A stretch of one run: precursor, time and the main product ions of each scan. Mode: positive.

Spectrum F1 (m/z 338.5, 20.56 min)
# Low (≤ 10 %)
135.5 149.4 268.4 282.4 320.4 321.7
# Mid (10–50 %)
304.4 322.4
# High (> 50 %)
303.4 321.4

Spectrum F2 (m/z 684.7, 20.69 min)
# Low (≤ 10 %)
413.2 486.3 569.3 611.4 642.6 643.3
# Mid (10–50 %)
485.3 641.6 642.3
# High (> 50 %)
641.4

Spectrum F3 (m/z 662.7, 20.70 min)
# Low (≤ 10 %)
501.3 644.6 646.3
# Mid (10–50 %)
314.2 461.3 627.3 643.4 645.3
# High (> 50 %)
626.3 644.4

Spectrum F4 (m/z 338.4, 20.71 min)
# Low (≤ 10 %)
135.5 177.4 212.3 240.3 303.6 321.7
# Mid (10–50 %)
304.3 322.4
# High (> 50 %)
303.3 321.4

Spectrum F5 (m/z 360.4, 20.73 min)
# Low (≤ 10 %)
177.3 207.3 284.2 331.8 338.3 341.7 343.1
# Mid (10–50 %)
283.2 342.4
# High (> 50 %)
341.4

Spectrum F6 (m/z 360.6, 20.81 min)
# Low (≤ 10 %)
177.3 226.9 322.6 329.2 343.3
# Mid (10–50 %)
207.3 341.5 342.3
# High (> 50 %)
283.2 341.3

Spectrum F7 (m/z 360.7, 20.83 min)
# Low (≤ 10 %)
207.3 284.2 324.5 326.4 330.2 341.6 343.3
# Mid (10–50 %)
283.3 342.3
# High (> 50 %)
341.3

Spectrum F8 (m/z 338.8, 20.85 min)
# Low (≤ 10 %)
149.5 226.4 240.4 282.4 303.7 321.7
# Mid (10–50 %)
304.4 322.4
# High (> 50 %)
303.4 321.4

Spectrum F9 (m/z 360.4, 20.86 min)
# Low (≤ 10 %)
177.5 279.1 301.2 322.6 329.2 345.0
# Mid (10–50 %)
207.3 283.2 342.4
# High (> 50 %)
341.3

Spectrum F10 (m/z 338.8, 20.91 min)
# Low (≤ 10 %)
149.5 163.5 177.4 268.4 303.7 321.6
# Mid (10–50 %)
304.4 322.4
# High (> 50 %)
303.4 321.3

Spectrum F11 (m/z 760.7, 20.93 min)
# Mid (10–50 %)
481.4 498.4 684.4 692.8 744.6 749.4 758.6
# High (> 50 %)
480.4 573.6 737.5

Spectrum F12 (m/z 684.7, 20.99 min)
# Low (≤ 10 %)
413.2 485.3 486.3 569.3 611.4 642.5 643.3
# Mid (10–50 %)
641.7 642.3
# High (> 50 %)
641.4

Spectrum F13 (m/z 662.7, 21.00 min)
# Low (≤ 10 %)
501.3 523.6 628.4
# Mid (10–50 %)
314.2 461.3 627.4 643.4 645.3
# High (> 50 %)
626.4 644.4

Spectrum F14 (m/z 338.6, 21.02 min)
# Low (≤ 10 %)
149.5 163.5 177.4 205.4 282.4 303.8
# Mid (10–50 %)
304.4 322.4
# High (> 50 %)
303.4 321.4

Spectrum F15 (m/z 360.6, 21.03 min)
# Low (≤ 10 %)
284.2 292.5 294.1 301.2 316.6 342.0
# Mid (10–50 %)
207.2 342.4
# High (> 50 %)
283.3 341.3

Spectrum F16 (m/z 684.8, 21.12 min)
# Low (≤ 10 %)
413.3 485.3 486.2 569.3 611.3 642.5 643.3
# Mid (10–50 %)
641.6 642.3
# High (> 50 %)
641.4

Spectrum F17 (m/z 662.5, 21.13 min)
# Low (≤ 10 %)
296.2 625.4
# Mid (10–50 %)
314.2 461.3 501.3 627.4 643.4 645.3
# High (> 50 %)
626.4 644.3

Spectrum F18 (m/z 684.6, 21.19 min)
# Low (≤ 10 %)
413.3 485.3 486.3 569.3 611.3 642.6 643.3
# Mid (10–50 %)
641.7 642.3
# High (> 50 %)
641.4

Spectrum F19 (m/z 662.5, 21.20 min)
# Low (≤ 10 %)
625.4 644.7
# Mid (10–50 %)
314.3 461.3 501.3 627.4 643.4 645.3
# High (> 50 %)
626.4 644.4

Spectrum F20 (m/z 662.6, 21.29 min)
# Low (≤ 10 %)
625.4
# Mid (10–50 %)
314.2 461.3 501.4 523.5 627.4 643.4 645.3
# High (> 50 %)
626.4 644.3

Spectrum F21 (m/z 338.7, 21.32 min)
# Low (≤ 10 %)
135.5 163.4 254.4 282.3 303.7 321.6
# Mid (10–50 %)
304.4 322.3
# High (> 50 %)
303.4 321.3

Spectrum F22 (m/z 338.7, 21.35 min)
# Low (≤ 10 %)
149.5 247.3 254.3 282.3 303.7 321.7
# Mid (10–50 %)
304.4 322.4
# High (> 50 %)
303.4 321.4

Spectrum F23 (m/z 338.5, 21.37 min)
# Low (≤ 10 %)
163.4 226.4 233.4 240.4 254.4 268.3
# Mid (10–50 %)
304.4 322.4
# High (> 50 %)
303.4 321.3

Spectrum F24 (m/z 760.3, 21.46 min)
# Mid (10–50 %)
481.4 498.5 693.7 694.5 723.3 737.6 741.2 758.2 758.6
# High (> 50 %)
480.4

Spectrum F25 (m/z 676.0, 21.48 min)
# Low (≤ 10 %)
303.3 321.4 535.5
# Mid (10–50 %)
338.7 339.3
# High (> 50 %)
338.4

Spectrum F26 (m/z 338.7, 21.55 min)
# Low (≤ 10 %)
149.5 163.5 240.3 247.4 254.4 303.7
# Mid (10–50 %)
304.4 322.3
# High (> 50 %)
303.4 321.4

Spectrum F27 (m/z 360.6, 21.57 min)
# Low (≤ 10 %)
207.1 315.1 331.1 339.9 343.0 344.9
# Mid (10–50 %)
313.3 315.6
# High (> 50 %)
283.2 341.3

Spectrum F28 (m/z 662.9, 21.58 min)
# Low (≤ 10 %)
501.3 519.3
# Mid (10–50 %)
314.2 461.3 523.5 627.4 643.4 645.4
# High (> 50 %)
626.3 644.4

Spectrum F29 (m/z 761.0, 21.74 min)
# Mid (10–50 %)
481.4 498.4 684.4 685.4 728.4 741.6 747.6 758.6 759.0
# High (> 50 %)
480.4

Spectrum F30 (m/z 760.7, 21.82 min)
# Mid (10–50 %)
421.2 481.4 498.4 573.5 644.9 728.1 730.9 747.5 758.6
# High (> 50 %)
480.4

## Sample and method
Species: Actinobacteria
MS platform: amaZon ETD
Preparation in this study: 1 L cultures in IPS-2 medium extracted with EtOAc or BuOH; 100 ug analysed by LC-MS/MS on amaZon ETD ion trap.
Sample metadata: method: amaZon ETD ion trap; extract: ethyl acetate; strain: CNQ027; medium: IPS-2
Data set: actinomycete CNQ796, CNQ027, CNP993, CNP994, CNT335, CNX449, CNX657 extracts
